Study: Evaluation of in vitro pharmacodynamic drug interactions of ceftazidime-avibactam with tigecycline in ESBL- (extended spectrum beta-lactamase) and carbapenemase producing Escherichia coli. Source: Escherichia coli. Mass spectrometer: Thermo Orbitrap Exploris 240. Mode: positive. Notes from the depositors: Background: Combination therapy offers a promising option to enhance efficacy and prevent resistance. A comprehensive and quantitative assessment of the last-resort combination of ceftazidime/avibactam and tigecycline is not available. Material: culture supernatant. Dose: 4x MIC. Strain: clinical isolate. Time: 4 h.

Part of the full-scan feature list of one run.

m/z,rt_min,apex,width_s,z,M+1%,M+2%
329.2200,2.67,1.9e6,16,-,-,-
366.1786,2.67,9.9e5,17,-,-,-
254.1171,2.67,8.7e5,34,-,-,-
259.1108,2.67,6.1e5,16,-,-,-
328.2394,2.67,5.4e5,19,-,-,-
70.0650,2.68,2.7e6,38,-,-,-
183.1126,2.68,1.4e6,18,1,12,-
293.1129,2.70,3.0e6,13,1,23,-
457.2289,2.70,2.5e6,13,1,26,-
228.4188,2.70,6.1e5,9,-,-,-
229.1182,2.71,5.4e6,15,1,13,-
643.4379,2.71,2.7e6,36,1,39,-
627.3703,2.71,7.4e5,11,1,34,-
132.1017,2.73,4.3e6,33,-,-,-
231.1622,2.73,1.1e6,15,-,-,-
521.2237,2.74,9.9e5,8,1,32,-
328.2329,2.76,1.7e6,16,-,-,-
251.1567,2.76,1.7e6,39,-,-,-
657.4427,2.77,1.0e6,15,-,-,-
687.4098,2.77,6.8e5,12,1,40,-
245.1494,2.79,1.3e6,24,-,-,-
166.0722,2.79,9.4e5,8,-,-,-
578.3179,2.79,7.5e5,11,1,27,-
180.1494,2.79,6.1e5,7,-,-,-
61.0395,2.81,1.3e6,9,-,-,-
251.1431,2.82,1.4e6,15,-,-,-
653.3859,2.82,6.6e5,16,-,-,-
489.2008,2.82,5.4e5,10,-,-,-
360.1953,2.84,5.4e6,12,1,19,-
251.1413,2.84,1.6e6,15,-,-,-
124.0391,2.84,1.1e6,16,-,-,-
554.3174,2.84,5.3e5,18,-,-,-
253.1571,2.85,1.5e6,35,-,-,-
326.1707,2.85,1.3e6,20,-,-,-
539.3181,2.85,1.1e6,20,1,36,-
251.1611,2.85,8.4e5,14,-,-,-
749.4067,2.85,8.0e5,11,1,43,-
183.1491,2.85,6.8e5,13,-,-,-
576.3132,2.85,6.4e5,16,-,-,-
280.1673,2.85,6.1e5,9,-,-,-
530.3176,2.85,6.1e5,7,-,-,-
306.1082,2.87,1.9e6,6,1,32,-
120.0807,2.87,1.4e6,15,-,-,-
594.3852,2.87,5.4e5,10,1,39,-
156.1130,2.88,1.3e6,8,-,-,-
721.3869,2.90,1.5e6,22,1,38,-
288.0976,2.90,7.6e5,6,-,-,-
558.3277,2.91,1.9e6,19,1,31,-
164.0704,2.91,8.2e5,10,-,-,-
554.2812,2.93,5.7e5,21,-,-,-
251.0948,2.93,5.5e5,35,-,-,-
247.1188,2.94,1.4e6,19,-,-,-
701.4072,2.94,1.0e6,27,1,60,-
151.0864,2.94,5.6e5,9,-,-,-
358.1428,2.94,5.4e5,22,-,-,-
721.4485,2.96,8.4e5,9,-,-,-
677.4222,2.96,5.4e5,7,-,-,-
378.2132,2.98,1.1e6,22,-,-,-
265.1443,2.98,5.9e5,10,-,-,-
240.1017,2.99,6.3e6,11,1,15,-
408.2490,2.99,5.5e6,12,1,25,-
261.0901,2.99,4.6e6,16,1,9,7
350.2071,2.99,4.4e6,13,1,21,-
644.3756,2.99,1.7e6,8,1,33,-
245.1283,2.99,9.8e5,10,-,-,-
362.2107,2.99,8.3e5,12,-,-,-
235.1439,2.99,8.1e5,13,-,-,-
624.3965,2.99,7.2e5,12,1,39,-
741.4281,2.99,6.9e5,12,-,-,-
206.1174,2.99,6.6e5,10,-,-,-
719.4325,2.99,6.3e5,12,1,47,-
588.3048,2.99,5.4e5,13,-,-,-
120.0807,3.01,2.4e6,13,1,10,-
229.1466,3.01,1.3e6,6,-,-,-
521.1727,3.01,1.1e6,9,1,26,-
735.3911,3.01,7.1e5,13,1,48,-
209.1283,3.01,6.8e5,20,-,-,-
285.1343,3.02,3.4e6,19,1,18,-
229.1604,3.02,1.5e6,43,-,-,-
85.0759,3.02,1.4e6,7,-,-,-
699.3910,3.02,9.9e5,22,1,39,-
580.3699,3.02,8.3e5,11,1,41,-
445.3017,3.04,2.1e6,13,1,23,-
622.3801,3.04,1.8e6,10,1,40,-
265.1637,3.04,7.4e5,10,-,-,-
658.3788,3.04,5.6e5,8,1,36,-
513.2676,3.05,8.4e5,12,1,28,-
265.1466,3.05,6.6e5,7,-,-,-
189.1021,3.07,6.0e5,11,-,-,-
416.2152,3.07,5.8e5,10,-,-,-
525.2702,3.08,2.2e6,16,1,30,-
607.3804,3.08,8.3e5,19,-,-,-
556.3334,3.11,9.7e5,18,1,30,-
104.0527,3.11,5.4e5,7,-,-,-
122.0810,3.13,6.0e6,62,-,-,-
287.1711,3.13,4.0e6,8,1,13,-
229.1471,3.13,1.3e6,10,-,-,-
396.1949,3.15,1.6e6,13,1,26,-
227.1252,3.15,7.1e5,9,-,-,-
342.2133,3.18,1.5e6,14,-,-,-
415.2548,3.19,1.7e6,71,-,-,-
100.0756,3.19,1.3e6,8,-,-,-
60.0443,3.19,9.9e5,87,-,-,-
90.0548,3.21,1.7e6,127,-,-,-
229.1473,3.21,1.2e6,19,-,-,-
429.2816,3.21,1.0e6,15,-,-,-
230.1607,3.21,5.9e5,5,-,-,-
229.1484,3.22,1.2e6,9,-,-,-
542.3542,3.22,5.4e5,17,-,-,-
231.1619,3.25,1.4e6,4,-,-,-
315.2104,3.25,1.1e6,17,-,-,-
619.3441,3.25,9.0e5,14,-,-,-
70.0650,3.28,2.8e6,53,1,7,-
229.1619,3.28,1.4e6,52,-,-,-
584.3217,3.28,6.6e5,21,-,-,-
84.0806,3.28,6.2e5,23,-,-,-
132.1017,3.30,4.8e6,9,-,-,-
556.3698,3.30,2.8e6,18,1,36,-
487.3122,3.30,1.1e6,17,1,28,-
313.1543,3.30,1.1e6,8,1,18,-
641.4223,3.30,1.0e6,16,1,37,-
236.1126,3.30,5.8e5,19,-,-,-
227.1752,3.31,8.6e5,13,-,-,-
122.0810,3.33,5.5e6,6,-,-,-
305.1492,3.33,1.6e6,14,-,-,-
185.1283,3.33,1.2e6,16,-,-,-
249.0902,3.33,1.1e6,16,-,-,-
104.1046,3.33,5.3e5,8,-,-,-
186.0872,3.36,3.8e6,8,1,8,-
266.0438,3.36,7.5e5,10,-,-,-
105.1105,3.38,3.2e6,5,-,-,-
346.2334,3.38,1.7e6,23,-,-,-
231.1584,3.38,8.4e5,16,-,-,-
724.3534,3.38,7.0e5,10,1,32,-
122.0810,3.39,5.3e6,4,-,-,-
726.3692,3.39,1.3e6,9,1,41,-
100.0756,3.41,1.3e6,54,-,-,-
297.1265,3.42,4.9e6,18,1,21,-
413.2756,3.42,2.8e6,23,1,25,-
643.4382,3.42,2.4e6,19,1,33,9
213.1597,3.44,2.8e6,24,-,-,-
545.3736,3.44,2.8e6,30,-,-,-
578.3545,3.44,1.7e6,31,1,33,-
417.2163,3.44,1.2e6,17,1,29,-
445.3017,3.44,9.8e5,16,-,-,-
632.4416,3.52,2.2e6,17,1,21,-
435.3538,3.52,6.4e5,7,-,-,-
619.4745,3.52,6.0e5,8,-,-,-
132.1017,3.53,6.5e6,13,-,-,-
534.4222,3.53,9.0e5,8,1,51,-
653.4202,3.53,8.3e5,17,-,-,-
316.2105,3.53,5.5e5,8,-,-,-
87.0996,3.55,7.1e5,19,-,-,-
105.1039,3.55,6.0e5,17,-,-,-
631.4380,3.56,6.5e6,18,-,-,-
437.3694,3.56,3.2e6,8,1,26,-
302.2072,3.56,2.3e6,19,1,16,-
104.1050,3.56,1.3e6,9,-,-,-
231.1211,3.56,1.2e6,9,-,-,-
281.0986,3.56,7.1e5,9,-,-,-
552.3503,3.56,5.7e5,14,-,-,-
122.0810,3.58,5.4e6,28,-,-,-
171.1491,3.58,3.7e6,19,1,12,-
550.3342,3.58,3.5e6,18,1,33,-
651.4068,3.58,2.2e6,12,1,32,-
482.2968,3.58,1.3e6,21,-,-,-
259.1651,3.58,1.0e6,15,-,-,-
229.0974,3.58,9.8e5,11,-,-,-
207.2067,3.58,8.0e5,9,-,-,-
542.3907,3.58,8.0e5,10,-,-,-
298.2122,3.58,5.5e5,20,-,-,-
617.4226,3.58,5.3e5,12,-,-,-
245.1283,3.59,9.3e5,12,-,-,-
317.2200,3.59,6.9e5,19,-,-,-
138.0912,3.59,6.6e5,10,-,-,-
364.1865,3.59,6.5e5,10,1,33,-
399.2600,3.61,4.7e6,20,1,18,-
231.1789,3.61,4.1e6,5,-,-,-
564.3386,3.61,2.0e6,17,-,-,-
532.3699,3.61,1.3e6,15,1,25,-
228.4160,3.61,7.6e5,12,-,-,-
247.1438,3.62,1.9e6,15,-,-,-
629.4226,3.62,1.2e6,13,-,-,-
219.1490,3.62,1.1e6,14,-,-,-
104.1092,3.62,9.9e5,13,-,-,-
566.3542,3.64,3.1e6,13,1,36,-
557.4015,3.64,1.4e6,20,-,-,-
231.1816,3.64,1.4e6,9,-,-,-
354.1787,3.64,1.3e6,19,-,-,-
497.2424,3.64,1.3e6,15,-,-,-
121.0647,3.64,1.3e6,9,-,-,-
585.4076,3.64,1.2e6,10,1,25,-
358.1735,3.64,7.2e5,11,-,-,-
570.3028,3.64,6.4e5,15,1,42,-
231.1621,3.66,6.1e6,17,1,5,-
338.2046,3.66,2.0e6,20,-,-,-
120.0807,3.66,1.0e6,13,-,-,-
232.1815,3.66,7.4e5,19,-,-,-
668.4442,3.66,5.8e5,5,-,-,-
270.1847,3.69,1.7e6,9,-,-,-
